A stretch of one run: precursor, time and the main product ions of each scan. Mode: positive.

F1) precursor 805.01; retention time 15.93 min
strong (>30%): 414.01 412.94
medium (5-30%): 608.62 805.05
weak (<5%): 706.44 355.45 699.22 760.23 673.82 272.21

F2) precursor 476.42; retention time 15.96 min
strong (>30%): 363.61 353.15 381.18 395.55 335.57 380.10 430.00 382.22
medium (5-30%): 334.11 367.18

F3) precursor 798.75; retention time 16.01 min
strong (>30%): 354.82 649.99 538.67 658.38 408.22 767.40
medium (5-30%): 776.80 713.71 754.04 765.94

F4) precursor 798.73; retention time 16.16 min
strong (>30%): 447.25 798.82 755.43 418.35 751.80
medium (5-30%): 408.75 780.36 783.54 766.39

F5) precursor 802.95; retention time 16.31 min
strong (>30%): 686.98 802.82 604.52
medium (5-30%): 645.38 773.41 408.40 476.69 414.23 651.30 758.46

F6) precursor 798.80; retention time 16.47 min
strong (>30%): 724.69 770.71 786.95 603.66
medium (5-30%): 752.65 685.36 412.00 654.50 766.86

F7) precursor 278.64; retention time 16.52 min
strong (>30%): 204.47 148.80
medium (5-30%): 166.61 242.99
weak (<5%): 163.11 236.16 250.35 218.47 278.99

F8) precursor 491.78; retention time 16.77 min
strong (>30%): 378.66 266.59
medium (5-30%): 379.68 365.88 396.42 410.24 297.96 411.42 393.44 349.81

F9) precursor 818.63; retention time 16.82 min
strong (>30%): 503.61 358.10 780.83 592.01 773.54 808.13 789.46 717.28
medium (5-30%): 298.33 818.58

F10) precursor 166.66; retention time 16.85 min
strong (>30%): 134.64 148.77 119.83
medium (5-30%): 120.88 152.56 82.59 149.60 133.25 166.74 147.54

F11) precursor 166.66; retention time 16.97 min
strong (>30%): 134.65 119.89 148.79 166.80 152.56
medium (5-30%): 104.90 130.91 74.78 119.26 82.63

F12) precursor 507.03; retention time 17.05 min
strong (>30%): 443.42 498.07 484.29 318.68 492.05 361.66 464.42 368.39 367.53 493.70

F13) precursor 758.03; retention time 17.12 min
strong (>30%): 298.56 428.86 502.70
medium (5-30%): 588.09 366.90 644.80 311.43 661.88 758.14 312.65

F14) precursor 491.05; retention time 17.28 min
strong (>30%): 378.51 266.73 409.67
medium (5-30%): 410.41 436.61 396.49 392.62 408.23 298.11 490.76

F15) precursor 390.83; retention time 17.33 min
strong (>30%): 148.87 278.66 166.66
medium (5-30%): 260.52 259.86
weak (<5%): 112.62 277.78 180.79

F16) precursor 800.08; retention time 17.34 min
strong (>30%): 799.99
medium (5-30%): 767.01 763.54 719.81 750.69 706.57 427.77 499.86 686.65 783.02

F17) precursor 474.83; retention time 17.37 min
strong (>30%): 352.22 334.50 362.75 394.32 380.38 365.91 379.76
medium (5-30%): 348.55 474.88 366.56

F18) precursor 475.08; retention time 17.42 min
strong (>30%): 352.24 334.38 394.49 474.87 379.81 366.34 380.52 362.72 348.62
medium (5-30%): 393.70

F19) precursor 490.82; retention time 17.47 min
strong (>30%): 378.49 266.63
medium (5-30%): 372.21 425.69 350.21 298.38 410.03 473.67 394.72 280.30

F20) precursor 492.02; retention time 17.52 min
strong (>30%): 378.63 489.91 491.89
medium (5-30%): 352.84 266.62 267.57 379.75 397.04 409.95 364.07

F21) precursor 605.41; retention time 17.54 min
strong (>30%): 549.11 492.99
medium (5-30%): 594.78 479.47 425.73 382.43 482.68 591.59 594.13 437.13

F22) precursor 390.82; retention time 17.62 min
strong (>30%): 148.87 278.62 166.64
medium (5-30%): 260.44
weak (<5%): 180.63 112.52 259.16 162.85

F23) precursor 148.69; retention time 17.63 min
strong (>30%): 116.50
medium (5-30%): 148.79 134.47 101.71 130.71 129.85
weak (<5%): 118.38

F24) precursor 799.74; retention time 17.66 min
strong (>30%): 788.95 781.62 492.89 799.74
medium (5-30%): 755.45 782.88 414.11 687.12 420.96 780.94

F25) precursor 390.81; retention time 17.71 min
strong (>30%): 148.87 278.63 166.64
medium (5-30%): 260.29 112.67
weak (<5%): 162.78 277.71

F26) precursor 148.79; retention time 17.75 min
strong (>30%): 116.53
medium (5-30%): 148.90 134.22 129.71
weak (<5%): 115.91 101.84 102.62

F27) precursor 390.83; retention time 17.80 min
strong (>30%): 148.86 278.65 166.65
medium (5-30%): 260.55 259.91
weak (<5%): 277.72 180.49 163.02 112.55

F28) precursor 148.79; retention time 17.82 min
strong (>30%): 116.49 148.72
medium (5-30%): 134.42 129.65
weak (<5%): 130.77 72.70 102.61

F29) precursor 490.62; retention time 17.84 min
strong (>30%): 378.67 410.10
medium (5-30%): 266.66 394.81 472.83 360.14 491.02 409.28 452.34 402.94

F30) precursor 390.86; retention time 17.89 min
strong (>30%): 148.87 278.62 166.63
medium (5-30%): 260.34
weak (<5%): 180.48 162.93 112.51

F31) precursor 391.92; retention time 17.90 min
strong (>30%): 148.88 278.65 166.66 260.33
weak (<5%): 279.68 112.65 180.69 277.91 149.79

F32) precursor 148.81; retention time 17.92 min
strong (>30%): 116.51 134.38
medium (5-30%): 148.58 129.69 130.61 115.67
weak (<5%): 120.76 122.71 104.81

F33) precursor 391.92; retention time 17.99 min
strong (>30%): 148.88 278.61 166.68 260.41
medium (5-30%): 166.04
weak (<5%): 259.28 279.73 162.81 112.16 112.77

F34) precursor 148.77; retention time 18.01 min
strong (>30%): 116.51
medium (5-30%): 134.49 148.70 133.31
weak (<5%): 129.89 132.07 104.64 72.00

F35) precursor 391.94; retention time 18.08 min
strong (>30%): 148.87 278.64 166.67
medium (5-30%): 260.54 259.92 162.86
weak (<5%): 279.80 149.99

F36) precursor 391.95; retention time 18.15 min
strong (>30%): 278.64 148.90 166.65 260.24
medium (5-30%): 180.57
weak (<5%): 279.56 112.66 277.89 258.92

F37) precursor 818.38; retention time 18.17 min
strong (>30%): 622.58 818.37 490.80 492.88 636.93 427.63
medium (5-30%): 422.64 803.35 749.29 800.87

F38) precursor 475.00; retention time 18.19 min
strong (>30%): 352.28 334.51 366.15 394.29 362.65 474.85 380.50 379.82 348.58
medium (5-30%): 316.82

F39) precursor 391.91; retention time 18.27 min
strong (>30%): 278.62 148.88 166.65 260.36
weak (<5%): 180.55 259.52 112.67 162.78 111.70 167.67

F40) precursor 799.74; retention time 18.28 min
strong (>30%): 672.79 440.36 400.48 468.70 459.25 653.00 575.48 762.91 569.21
medium (5-30%): 787.13

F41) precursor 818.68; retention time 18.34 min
strong (>30%): 739.63 799.68 427.83 629.37 557.23 736.54 773.09 782.48 591.39 622.31

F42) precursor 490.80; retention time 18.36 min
strong (>30%): 378.74 266.58 490.43
medium (5-30%): 409.82 471.86 363.68 376.22 280.59 346.77 364.86

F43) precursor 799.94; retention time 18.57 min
strong (>30%): 800.13 764.49
medium (5-30%): 784.15 784.91 613.39 692.56 529.47 440.54 739.64 667.22

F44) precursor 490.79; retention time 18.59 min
strong (>30%): 378.60 266.57
medium (5-30%): 350.46 410.12 409.31 298.43 296.29 471.78 458.50 472.80

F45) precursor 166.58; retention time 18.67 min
strong (>30%): 148.75 166.68 134.65 148.07 119.83 152.61
medium (5-30%): 151.72 149.38 121.10 133.65

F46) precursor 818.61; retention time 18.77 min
strong (>30%): 786.87 459.59 749.75
medium (5-30%): 735.52 396.27 772.80 692.97 691.69 763.17 475.59

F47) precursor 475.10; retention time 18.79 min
strong (>30%): 352.40 380.27 334.59 394.28 474.85 366.43 362.73 351.60
medium (5-30%): 365.64 348.56

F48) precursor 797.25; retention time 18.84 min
strong (>30%): 797.45 670.70 779.05
medium (5-30%): 735.23 749.72 678.90 494.03 767.34 751.41 769.91

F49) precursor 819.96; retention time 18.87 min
strong (>30%): 819.59 797.31 772.99
medium (5-30%): 781.11 734.77 479.27 429.16 608.34 802.59 459.78

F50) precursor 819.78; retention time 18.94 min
strong (>30%): 773.09 796.89 773.79 653.77 800.31 790.69 734.10 777.25 524.12
medium (5-30%): 687.86

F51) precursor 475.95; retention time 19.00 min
strong (>30%): 380.30 394.36 366.21 334.53 352.23 362.70 335.59
medium (5-30%): 367.33 349.53 353.15

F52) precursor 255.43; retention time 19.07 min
strong (>30%): 238.82 134.77 226.54 242.70 222.52 236.88 247.58 170.75
medium (5-30%): 245.63 128.95

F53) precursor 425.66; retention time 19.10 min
strong (>30%): 327.71 396.91
medium (5-30%): 416.35 410.44 426.01 406.40
weak (<5%): 407.78

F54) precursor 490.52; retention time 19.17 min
strong (>30%): 378.70 266.62 426.42 409.74
medium (5-30%): 349.42 377.67 298.01 291.91 390.90 410.38

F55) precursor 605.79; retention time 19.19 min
strong (>30%): 549.20 492.88
medium (5-30%): 493.62 605.73 594.97 425.87 595.88 550.19 528.03
weak (<5%): 436.77

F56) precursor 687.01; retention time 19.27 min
strong (>30%): 557.72 668.93 655.15 536.16 431.88 573.74 574.71 429.93 687.20 359.42

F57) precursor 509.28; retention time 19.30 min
strong (>30%): 509.03 437.97 491.49 414.60 383.79
medium (5-30%): 227.72 382.60 370.08 320.74 368.21

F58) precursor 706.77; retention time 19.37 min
strong (>30%): 573.76 687.78 707.08 586.41 626.11 660.32 555.96
medium (5-30%): 538.82 683.03 294.67

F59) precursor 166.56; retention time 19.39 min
strong (>30%): 148.83 119.89 134.55 166.72
medium (5-30%): 74.78 133.59 152.33 120.90 151.42 147.89

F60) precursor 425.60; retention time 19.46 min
strong (>30%): 396.21 395.02 340.29
medium (5-30%): 392.44 407.81 180.77 312.81 335.88 394.34

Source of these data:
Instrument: LCQ Advantage
Preparation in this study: Culture extracts fractionated into seven fractions (A-G), each run in triplicate; LC-MS/MS on an LCQ Advantage ion trap.
This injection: treatment: untreated; run type: medium control
Dataset: Biofilm inhibitor taurolithocholic acid alters colony morphology, specialized metabolism, and virulence of Pseudomonas aeruginosa
Tags: Bile acids, biofilms, taurolithocholic acid
